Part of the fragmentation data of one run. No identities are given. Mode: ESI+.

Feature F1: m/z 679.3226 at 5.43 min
Strong: 365.1354; 337.1049; 366.1386; 338.1087. Weak: 677.3916; 437.2683; 662.4286; 356.2161; 121.0661; 520.7523; 528.3293; 316.3298; 367.1437; 125.0610.

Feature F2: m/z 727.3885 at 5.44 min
Strong: 411.2348; 225.1655; 416.0619; 117.0705; 107.0869; 129.0691; 133.1032; 128.0624; 185.1343; 375.2227; 157.0974; 183.1161; 725.4366; 221.1498.

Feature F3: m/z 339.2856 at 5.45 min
Strong: 337.1046. Weak: 105.0343.

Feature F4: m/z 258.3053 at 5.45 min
Strong: 163.0757; 171.0978; 105.0337; 240.2705; 125.0964; 225.1847; 240.1687; 175.0770; 190.1132; 117.0934; 139.0779; 226.0611; 249.1181; 124.1244.

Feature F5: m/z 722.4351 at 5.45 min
Strong: 645.3110; 345.2057; 285.1854; 405.2263; 225.1622; 646.3180; 169.0984; 119.0837; 93.0686; 91.0536; 183.1129; 411.2398; 105.0693; 143.0853.

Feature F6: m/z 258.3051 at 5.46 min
Strong: 163.0745; 203.1817; 105.0325; 151.1119; 240.2663; 95.0857; 243.2226; 121.1007; 141.0875; 165.0827; 145.0541; 185.1514; 187.1641; 241.1805.

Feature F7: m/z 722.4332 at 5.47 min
Strong: 645.3156; 345.2016; 646.3167; 405.2252; 285.1829; 155.0875; 647.3196; 225.1631; 346.2117; 465.2500; 145.1036; 141.0694; 156.0941; 585.2927.

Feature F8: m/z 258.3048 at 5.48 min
Strong: 163.0750; 117.0873; 105.0317; 256.2576; 151.1805; 203.1393; 159.1143; 221.9698; 241.2085; 125.0632; 220.2168; 239.1326; 240.2313; 194.9437.

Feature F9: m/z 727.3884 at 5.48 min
Strong: 725.3652; 155.0859; 107.0860; 487.2296; 549.3363; 337.1133; 417.0692; 724.3720; 725.4462; 95.0489; 195.1242; 372.2772; 133.0992; 145.1073.

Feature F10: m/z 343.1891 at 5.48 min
Strong: 163.0759; 105.0330; 164.0752; 106.0357. Weak: 147.0243; 323.0844; 153.1293; 153.0900; 175.1456; 287.1556; 139.0757; 147.1199; 91.0581; 111.1041.

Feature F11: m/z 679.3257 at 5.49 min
Strong: 365.1352; 337.1044; 366.1379; 338.1115. Weak: 645.4282; 335.2192; 367.2370; 261.1470; 677.4155; 174.0999; 317.2323; 453.2703; 257.1304; 293.8379.

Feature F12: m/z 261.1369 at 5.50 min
Strong: 243.2157; 259.2812; 157.0221; 105.0365; 186.1158; 253.1291; 115.0511; 139.0730; 169.1048; 183.1362; 242.2130; 107.0840; 131.0815; 147.1218.

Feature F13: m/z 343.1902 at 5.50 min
Strong: 163.0751; 105.0339; 164.0792; 106.0373. Weak: 154.0590; 109.0726; 171.1430; 115.9913; 137.0992; 282.2845; 323.0877; 265.2076; 125.9564; 165.0828.

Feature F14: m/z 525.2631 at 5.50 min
Strong: 473.3596; 453.3329; 401.2371; 463.2533; 498.6786; 94.0764; 523.3268; 245.1303; 337.1023; 395.2144; 266.0891; 333.3856; 335.1631; 324.2359.

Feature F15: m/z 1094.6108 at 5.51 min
Strong: 919.3991; 357.2174; 739.3251; 799.3574; 679.3102; 417.2432; 1017.4528; 193.1009; 169.0998; 171.1175; 159.1168; 168.0902; 279.1732; 477.2599.

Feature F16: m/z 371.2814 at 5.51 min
Strong: 127.1131; 227.1274; 189.1121; 171.1011; 125.0953; 268.2664; 319.1030; 153.1006; 218.1122; 369.2428; 125.0676; 159.1142; 299.0959; 343.2038.

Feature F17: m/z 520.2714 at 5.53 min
Strong: 149.0596; 293.1043; 105.0331; 193.0864; 337.1244; 163.0738; 517.3044; 151.0681; 503.1903; 360.2738; 469.3338. Weak: 221.1220; 105.0723; 116.0620.

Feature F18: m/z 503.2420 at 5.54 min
Strong: 149.0580; 105.0334; 193.0848; 337.1281; 363.2489; 501.2968; 262.1202; 293.1010; 451.3239; 340.1664; 267.1524; 129.0726; 175.1141; 106.0332.

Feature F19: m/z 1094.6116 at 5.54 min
Strong: 739.3367; 979.4149; 799.3552; 299.1757; 957.4219; 117.0726; 231.1143; 919.4023; 477.2662; 417.2428; 859.3699; 245.1336; 619.2887; 131.0847.

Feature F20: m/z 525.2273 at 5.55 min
Strong: 121.1063; 473.3642; 489.3609; 125.0677; 105.0356; 141.0641; 217.1064; 288.1808; 305.0949; 350.1187; 409.6923; 522.3232; 122.1039; 243.1175.

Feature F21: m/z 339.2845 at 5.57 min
Strong: 337.1041. Weak: 337.2341; 105.0315; 276.0989; 175.0745; 246.1211; 163.0778; 303.1635; 319.7193; 107.0860; 166.0907; 229.1658; 276.1584; 295.2299.

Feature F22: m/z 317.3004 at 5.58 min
Strong: 149.0598; 105.0333; 150.0628. Weak: 245.2231; 165.1287; 181.1604; 155.1417; 253.2492; 123.1149; 275.1516; 167.1429; 193.1561; 279.2318; 141.1301.

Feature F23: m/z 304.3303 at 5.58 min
Strong: 151.0728; 235.1119; 212.2358; 302.1224; 251.1653; 277.0677; 211.0615; 297.1734; 185.1271; 299.1130; 113.0637; 128.1210; 168.0953; 213.2333.

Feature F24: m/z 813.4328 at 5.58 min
Strong: 251.1780; 155.0861; 195.1132; 128.0625; 453.2194; 179.1092; 269.1919; 169.0953; 432.2425; 129.0674; 167.0853; 433.2531; 227.1453; 143.0854.

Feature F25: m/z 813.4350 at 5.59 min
Strong: 251.1789; 145.0996; 252.1850; 119.0840; 513.2469; 143.0860; 311.2040; 105.0698; 129.0668; 209.1351; 147.1183; 157.1068; 169.0982; 432.2440.

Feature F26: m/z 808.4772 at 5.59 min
Strong: 731.3455; 251.1792; 732.3555; 431.2456; 371.2216; 733.3574; 311.2010; 671.3156; 167.0887; 131.0857; 183.1159; 143.0871; 141.0677; 209.1296.

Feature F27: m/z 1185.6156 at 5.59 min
Strong: 945.4104; 1005.4207; 886.3919; 1065.4480; 825.3649; 1125.4801; 141.0701; 219.1167; 885.3836; 946.4078; 147.0797; 1126.4650; 235.1485; 221.1358.

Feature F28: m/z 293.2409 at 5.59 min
Strong: 108.0566; 277.2141; 275.1615; 223.1323; 170.1171; 276.2060; 273.1436; 151.1096; 183.1119; 247.1677; 257.1941; 190.0284; 192.0839; 153.1160.

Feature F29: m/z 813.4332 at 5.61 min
Strong: 251.1834; 513.2474; 95.0842; 129.0715; 131.0870; 157.0994; 393.2054; 183.1168; 453.2272; 394.2093; 117.0731; 733.3544; 171.1171; 210.1413.

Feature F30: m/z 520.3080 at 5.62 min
Strong: 163.0755; 117.0899; 105.0336; 164.0786; 221.1154; 369.1326; 149.0252; 265.1091; 233.0832; 503.2320; 357.7077; 207.0651; 518.6317; 208.0685.

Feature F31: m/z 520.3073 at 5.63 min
Strong: 163.0749; 117.0922; 105.0337; 221.1141; 207.0640. Weak: 149.0214; 164.0811; 184.0714; 266.1142; 129.0681; 347.2157; 104.1059; 171.1197; 106.0353.

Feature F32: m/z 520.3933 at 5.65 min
Strong: 163.0758; 117.0907; 184.0733; 104.1060; 105.0325; 164.0760; 369.1337; 221.1157; 106.0372; 502.3287; 503.2855; 125.0020; 123.0811; 266.1102.

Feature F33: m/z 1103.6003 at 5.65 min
Strong: 1100.4592; 1099.4688; 1099.5203; 1098.5326; 217.1053; 1101.4337; 155.0701; 522.8096; 615.6719; 157.0768; 860.3843; 560.2644; 1083.5095; 1101.5350.

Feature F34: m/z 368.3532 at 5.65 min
Strong: 366.1377; 307.2597; 106.0849; 365.1337; 228.0625; 343.1374; 351.2643; 151.1119; 263.1620; 127.1126; 268.2695; 317.1719; 331.2978; 136.0837.

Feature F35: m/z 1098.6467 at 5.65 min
Strong: 155.0729; 1096.5068; 175.0718; 920.3876; 173.0827; 859.3694; 1082.5150; 199.1073; 803.4172; 221.1340; 696.0779; 919.3878; 1095.4995; 261.1278.

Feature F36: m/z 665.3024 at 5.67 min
Strong: 351.1190; 337.1031; 352.1244. Weak: 663.3995; 353.1194; 365.1249; 239.0887; 351.1833; 338.1083; 368.8862; 522.7416; 163.0785; 302.1709; 354.0880.

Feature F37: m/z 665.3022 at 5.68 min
Strong: 351.1206; 337.1048; 352.1194; 338.1115; 353.1228; 663.3691; 339.1155. Weak: 365.1332; 227.1209; 262.0250; 351.2086; 105.0304; 109.0682; 293.0955.

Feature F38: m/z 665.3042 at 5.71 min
Strong: 351.1216; 337.1031; 352.1246; 338.1083. Weak: 353.1208; 627.3940; 339.1055; 648.3276; 662.3391; 272.2146; 613.3705; 663.3403; 355.1912; 205.1306.

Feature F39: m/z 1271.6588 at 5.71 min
Strong: 1151.4799; 1091.4669; 1212.5302; 1211.5023; 971.4317; 1031.4392; 1092.4656; 1152.4888; 911.4010; 1032.4510; 1267.5760; 253.1614; 219.1182; 1093.4752.

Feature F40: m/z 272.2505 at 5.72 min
Strong: 183.1742; 90.0557; 109.1018; 165.1636; 95.0854; 123.1174; 254.2130; 184.1772; 92.0587. Weak: 98.1066; 185.1298; 196.1865; 91.0603; 183.0850.

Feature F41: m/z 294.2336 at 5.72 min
Strong: 275.1970; 277.2134; 112.0330; 220.1783; 151.1095; 237.0487; 129.0702; 257.1558; 233.1528; 241.1652; 251.2063; 117.0042; 253.0689; 143.0688.

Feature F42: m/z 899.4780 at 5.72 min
Strong: 277.1979; 539.2621; 419.2147; 479.2409; 167.0873; 659.3036; 209.1301; 119.0840; 221.1309; 518.2810; 897.4274; 896.4472; 337.2145; 129.0710.

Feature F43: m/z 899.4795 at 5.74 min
Strong: 277.1929; 337.2175; 207.1150; 338.2202; 818.3869; 479.2414; 245.1521; 132.0866; 107.0817; 117.0665; 156.0867; 171.1155; 599.2664; 194.1032.

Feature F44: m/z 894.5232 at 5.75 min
Strong: 817.3843; 517.2775; 577.3046; 818.3884; 337.2141; 659.3065; 91.0561; 145.1018; 169.1024; 197.1345; 143.0841; 167.0838; 819.3982; 119.0836.

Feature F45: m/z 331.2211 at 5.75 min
Strong: 149.0600; 105.0336. Weak: 150.0631; 106.0364; 151.0622; 297.2112; 102.1107; 233.1528; 272.2276; 232.2006; 287.8062; 312.6736; 125.0899; 239.1348.

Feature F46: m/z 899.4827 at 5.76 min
Strong: 818.3948; 277.1966; 539.2767; 197.1331; 155.0879; 207.1155; 145.0996; 719.3178; 897.3801; 659.3024; 165.0700; 128.0603; 117.0694; 780.3638.

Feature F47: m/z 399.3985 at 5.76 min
Strong: 296.2959; 297.3008. Weak: 327.1601; 105.0344; 396.8048; 149.1048; 235.9327; 364.2080; 190.1654; 247.0734; 355.2823; 121.0997; 157.0843; 191.1812.

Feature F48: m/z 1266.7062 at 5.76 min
Strong: 1151.4763; 971.4138; 1091.4702; 529.2961; 1212.4944; 589.3217; 1211.4978; 207.1229; 193.1009; 911.4022; 1031.4497; 243.1142; 487.2855; 530.2944.

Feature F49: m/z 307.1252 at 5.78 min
Strong: 291.1945; 165.0898; 163.0753; 153.0902; 245.1893; 105.0349; 125.0945; 263.1982; 292.1963; 109.1001; 171.1011; 193.1250. Weak: 179.1050; 246.0932.

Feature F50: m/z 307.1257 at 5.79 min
Strong: 163.0754; 291.1955; 292.1957; 164.0786; 179.1058; 165.0891; 105.0316; 263.2018; 288.1919. Weak: 107.0866; 106.0342; 171.1060; 109.1014; 153.0915.

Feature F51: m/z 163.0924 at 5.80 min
Strong: 105.0334; 106.0369. Weak: 104.9143; 133.1015; 147.1160; 117.0709.

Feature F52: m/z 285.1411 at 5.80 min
Strong: 163.0758; 105.0334; 251.1993; 235.2020. Weak: 107.0860; 137.1365; 207.2175; 98.9829; 131.0874; 149.1316; 180.0978; 240.0458; 261.9991; 125.0966.

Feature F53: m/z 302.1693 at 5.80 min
Strong: 163.0758; 105.0335; 164.0800. Weak: 274.1468; 139.1086; 284.2052; 143.1069; 217.1972; 253.0279; 300.2869; 241.1776; 300.0630; 145.0614; 213.1231.

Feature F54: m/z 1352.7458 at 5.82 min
Strong: 1238.5389; 1297.5547; 1237.5214; 1177.4993; 247.1478; 117.0709; 223.1028; 555.3135; 1057.4651; 1117.4769; 675.3483; 257.1314; 556.3143; 311.1691.

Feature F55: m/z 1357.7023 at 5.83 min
Strong: 1297.5460; 1237.5293; 1117.4795; 1238.5165; 1177.4967; 1298.5640; 1239.5355; 1298.5430; 1354.6295; 937.4231; 1118.4941; 1353.6014; 1299.5521; 1178.5015.

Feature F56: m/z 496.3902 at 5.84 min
Strong: 261.1078; 184.0730; 104.1070; 125.0016; 490.2743; 215.1072; 478.3342; 201.0422; 472.5425; 477.3564; 494.3106; 253.1260; 303.0390; 400.1546.

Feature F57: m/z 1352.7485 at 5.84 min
Strong: 1237.5339; 1297.5450; 1117.4684; 1177.5197; 1298.5387; 615.3289; 1238.5272; 145.0997; 1057.4308; 289.1530; 1057.4789; 1178.6926; 287.1860; 221.1324.

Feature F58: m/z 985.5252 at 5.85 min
Strong: 169.0989; 685.3175; 625.2989; 981.4692; 225.1647; 181.1033; 129.0726; 805.3569; 745.3425; 143.0845; 171.1159; 982.4758; 197.1373; 904.4219.

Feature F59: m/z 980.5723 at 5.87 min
Strong: 903.4197; 904.4364; 543.2892; 207.1155; 363.2336; 303.2057; 267.1734; 145.0992; 185.1309; 234.1385; 745.3614; 221.1270; 805.3659; 223.1473.

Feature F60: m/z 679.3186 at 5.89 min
Strong: 337.1049; 365.1362; 338.1071; 366.1381. Weak: 338.1997; 339.1087; 367.1454; 337.1970; 335.1866; 399.0776; 105.0324; 411.2108; 317.1801.

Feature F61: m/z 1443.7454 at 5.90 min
Strong: 1384.5941; 1383.5868; 1324.5785; 1204.5161; 1263.5226; 1385.5707; 1203.4963; 205.1022; 963.4370; 1438.6290; 1023.4431; 1323.5513; 1263.5811; 219.1177.

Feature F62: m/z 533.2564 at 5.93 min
Strong: 362.1276; 503.1380; 105.0337; 163.0748. Weak: 504.1399; 363.1308; 106.0354; 531.3640; 215.0223; 341.0670; 399.1128; 364.1285; 160.9905; 530.4105.

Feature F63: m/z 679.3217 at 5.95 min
Strong: 337.1055; 365.1354; 338.1085; 366.1394. Weak: 367.1471; 339.1104; 335.2185.

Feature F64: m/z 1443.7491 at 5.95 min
Strong: 1383.5691; 1384.5994; 1323.5441; 1324.5414; 1325.5518; 1143.4885; 1083.4773; 1263.5565; 1264.5465; 1440.6478; 141.0663; 582.3337; 761.3765; 1203.5309.

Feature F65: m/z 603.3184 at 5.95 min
Strong: 365.1360; 261.1091; 366.1370; 262.1112; 337.1029. Weak: 233.1832; 311.6899; 105.0369; 600.3579; 211.0297; 367.6880; 319.2223; 398.2477; 568.3753.

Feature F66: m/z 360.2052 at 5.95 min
Strong: 163.0754; 105.0330; 164.0780. Weak: 106.0365; 104.8674; 149.0635; 263.2362; 347.7231; 205.0451; 181.1237; 199.0933; 219.1087; 220.1252; 265.1655.

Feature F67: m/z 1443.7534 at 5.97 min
Strong: 1383.5808; 1384.5898; 1324.5712; 1263.5419; 1323.5590; 1386.5699; 1385.5811; 1264.5468; 1325.5747; 381.2270; 460.2585; 817.3405; 1024.4647; 1205.4979.

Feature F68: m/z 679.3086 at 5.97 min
Strong: 365.1365; 337.1042; 338.1079; 366.1410. Weak: 522.2009; 367.1465; 338.1581; 119.0938; 548.2558; 579.3680; 108.0593; 339.1132; 482.8059; 199.0766.

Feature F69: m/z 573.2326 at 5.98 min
Strong: 337.1050; 365.1350; 261.1077; 338.1061; 177.1095; 131.0687; 366.1418; 195.0880; 262.1100; 343.2589; 541.3117; 571.3148; 399.2369; 439.1951.

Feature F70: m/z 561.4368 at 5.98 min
Strong: 553.8828; 552.8649; 102.0705; 133.0859; 553.3696; 556.3417; 347.2115; 121.0647; 337.1130; 165.0852; 261.1023; 543.3875; 407.2116; 555.3917.

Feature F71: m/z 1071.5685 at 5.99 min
Strong: 951.4369; 389.2473; 711.3406; 199.1493; 832.3962; 449.2730; 129.0656; 249.1645; 143.0853; 390.2517; 892.4218; 105.0690; 157.0974; 239.1399.

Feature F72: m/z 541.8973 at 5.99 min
Strong: 539.3626; 539.8690; 530.8541; 540.3676; 533.3292; 533.8300; 531.3591; 233.1896; 532.3582; 255.1586; 293.2092; 407.2043; 139.1108; 526.2974.

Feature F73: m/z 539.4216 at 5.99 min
Strong: 531.3517; 530.8536; 233.1889; 477.2745; 534.3234; 149.0989; 121.0657; 191.1060; 523.3425; 531.8509; 533.3383; 537.3339; 133.0830; 209.1335.

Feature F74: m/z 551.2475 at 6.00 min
Strong: 149.0601; 193.0857; 105.0335; 150.0635; 194.0878; 341.1019. Weak: 385.1315; 351.1421; 342.1062; 106.0351; 519.2968; 337.1047; 151.1094.

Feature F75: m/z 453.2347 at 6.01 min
Strong: 121.0651; 277.2154; 389.2188; 232.1326; 451.2995; 133.0860; 199.1240; 165.0886; 296.0822; 445.3077; 177.1171; 437.3466; 102.0705; 175.9752.

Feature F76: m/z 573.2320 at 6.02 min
Strong: 365.1323; 337.1048; 261.1115; 366.1415; 149.0591; 338.1116; 554.3334; 385.0826; 417.2396. Weak: 421.7800; 300.1730; 239.1009; 109.1013; 106.0372.

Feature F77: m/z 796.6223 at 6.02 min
Strong: 779.5138; 780.5143; 121.0648; 233.1925; 234.1958; 781.5193; 353.2030; 149.0967; 468.2345; 277.2083; 199.0933; 241.1419; 192.9501; 542.5861.

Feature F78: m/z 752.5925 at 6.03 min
Strong: 735.4912; 233.1896; 121.0660; 277.2093; 133.0865; 514.2512; 736.4932; 265.1678; 199.1185; 301.1762; 581.2162; 165.0878; 214.1197; 323.1805.

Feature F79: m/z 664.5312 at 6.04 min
Strong: 365.1383; 647.4330; 648.4382; 105.0318; 277.2211; 233.1894; 649.4573; 119.0497; 177.1146; 121.0656; 163.0747; 175.1035; 139.1156; 117.0687.

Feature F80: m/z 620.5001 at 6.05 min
Strong: 603.4122; 133.0834; 605.4110; 121.0626; 450.2136; 604.4150; 277.2204; 105.0297; 278.2108; 323.1889; 119.0853; 233.1907; 449.2155; 446.6602.

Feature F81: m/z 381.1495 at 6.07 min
Strong: 105.0327; 163.0748; 310.0498; 328.0612; 334.0126; 297.9957; 252.0081; 317.0043; 229.9869; 311.0528; 164.0777; 266.0209; 269.0093; 106.0391.

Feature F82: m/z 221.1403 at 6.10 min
Strong: 105.0336; 160.9902; 215.0226; 163.0755; 197.0117; 179.0007; 106.0368; 117.0011; 164.0777; 218.0724. Weak: 123.0458; 194.9713; 107.0736; 147.9817.

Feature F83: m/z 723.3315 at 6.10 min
Strong: 381.1098; 382.1126; 383.1093. Weak: 365.1357; 384.1150; 163.0740; 380.1591; 379.1506; 366.1397.

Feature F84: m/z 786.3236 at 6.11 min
Strong: 444.0931; 462.1060; 445.0992; 105.0334; 463.1069; 163.0740; 340.0714; 179.0049; 441.0775; 283.0363; 400.1184. Weak: 343.1593; 446.1170; 467.1938.

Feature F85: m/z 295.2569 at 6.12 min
Strong: 277.2187; 151.1127; 259.2095; 278.2160; 231.2059; 105.0724; 161.1311; 147.1165; 95.0483; 215.0255; 179.1448; 163.1471; 133.1028; 207.1383.

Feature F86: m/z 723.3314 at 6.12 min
Strong: 381.1102; 382.1130; 383.1111. Weak: 384.1118.

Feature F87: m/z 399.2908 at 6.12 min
Strong: 199.0728; 299.1615; 163.0756; 105.0352; 300.1679; 143.0088. Weak: 200.0801; 98.9830; 243.0995; 201.0775; 296.2946; 137.1318; 225.0805; 125.0099.

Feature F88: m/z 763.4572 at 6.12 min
Strong: 421.2327; 422.2346; 365.1351. Weak: 321.1437; 423.2375; 435.0838; 221.0568; 146.9819; 366.1371; 399.2537; 163.0750; 164.9934.

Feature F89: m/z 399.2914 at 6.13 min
Strong: 199.0729; 299.1620; 163.0746; 300.1635; 105.0335. Weak: 200.0773; 243.0973; 101.0952; 301.1667; 124.9974; 143.0154; 201.0959; 107.0861; 109.0994.

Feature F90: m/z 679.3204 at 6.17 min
Strong: 365.1359; 337.1046; 366.1389. Weak: 338.1076; 367.1416.

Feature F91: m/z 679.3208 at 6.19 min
Strong: 365.1373; 337.1048; 366.1396; 338.1089. Weak: 367.1471; 319.1892; 337.2057; 368.1444; 339.1925; 339.1041.

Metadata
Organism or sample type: Homo sapiens
Instrument: maXis
Preparation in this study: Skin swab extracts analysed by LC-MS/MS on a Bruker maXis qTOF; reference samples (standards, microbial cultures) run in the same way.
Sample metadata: material: skin swab
Dataset: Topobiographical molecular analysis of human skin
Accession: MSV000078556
